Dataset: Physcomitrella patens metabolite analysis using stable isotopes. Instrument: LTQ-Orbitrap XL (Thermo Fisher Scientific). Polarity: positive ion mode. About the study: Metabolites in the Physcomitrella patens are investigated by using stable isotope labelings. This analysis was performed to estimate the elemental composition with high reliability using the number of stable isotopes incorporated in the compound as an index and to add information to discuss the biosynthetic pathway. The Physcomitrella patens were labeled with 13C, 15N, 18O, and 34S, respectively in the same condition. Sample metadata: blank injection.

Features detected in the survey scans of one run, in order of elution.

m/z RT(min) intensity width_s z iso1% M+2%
279.159 51.37 1.1e4 19 - - -
642.458 51.37 1.1e4 220 - - -
674.484 51.37 1.1e4 247 - - -
526.411 51.37 1.1e4 205 - - -
612.168 51.37 1.1e4 147 - - -
590.426 51.37 1.1e4 19 - - -
410.275 51.37 1.0e4 87 - - -
528.302 51.37 1.0e4 44 - - -
145.986 51.37 9.7e3 131 - - -
550.286 51.37 9.3e3 19 - - -
352.233 51.37 8.9e3 45 - - -
188.635 51.37 8.7e3 71 - - -
544.312 51.37 8.7e3 18 - - -
604.442 51.37 8.6e3 220 - - -
715.591 51.37 8.1e3 34 - - -
570.400 51.37 7.9e3 16 - - -
544.457 51.37 7.9e3 53 - - -
480.244 51.37 7.6e3 42 - - -
542.369 51.37 7.4e3 19 - - -
698.593 51.37 7.4e3 24 - - -
188.641 51.37 7.2e3 65 - - -
141.959 51.37 7.1e3 19 - - -
854.246 51.37 7.0e3 27 - - -
690.443 51.37 6.9e3 37 - - -
526.286 51.37 6.9e3 16 - - -
889.233 51.37 6.2e3 53 - - -
744.526 51.37 6.1e3 26 - - -
188.645 51.37 5.8e3 16 - - -
580.333 51.42 1.3e4 453 - - -
566.317 51.42 1.3e4 421 - - -
544.385 51.42 1.2e4 302 - - -
590.390 51.42 1.1e4 372 - - -
590.354 51.42 1.1e4 918 - - -
414.234 51.42 9.6e3 241 - - -
442.353 51.42 7.6e3 13 - - -
726.551 51.42 6.6e3 27 - - -
387.311 51.46 8.2e3 187 - - -
588.374 51.51 9.2e3 249 - - -
462.234 51.51 8.4e3 55 - - -
386.254 51.51 7.4e3 58 - - -
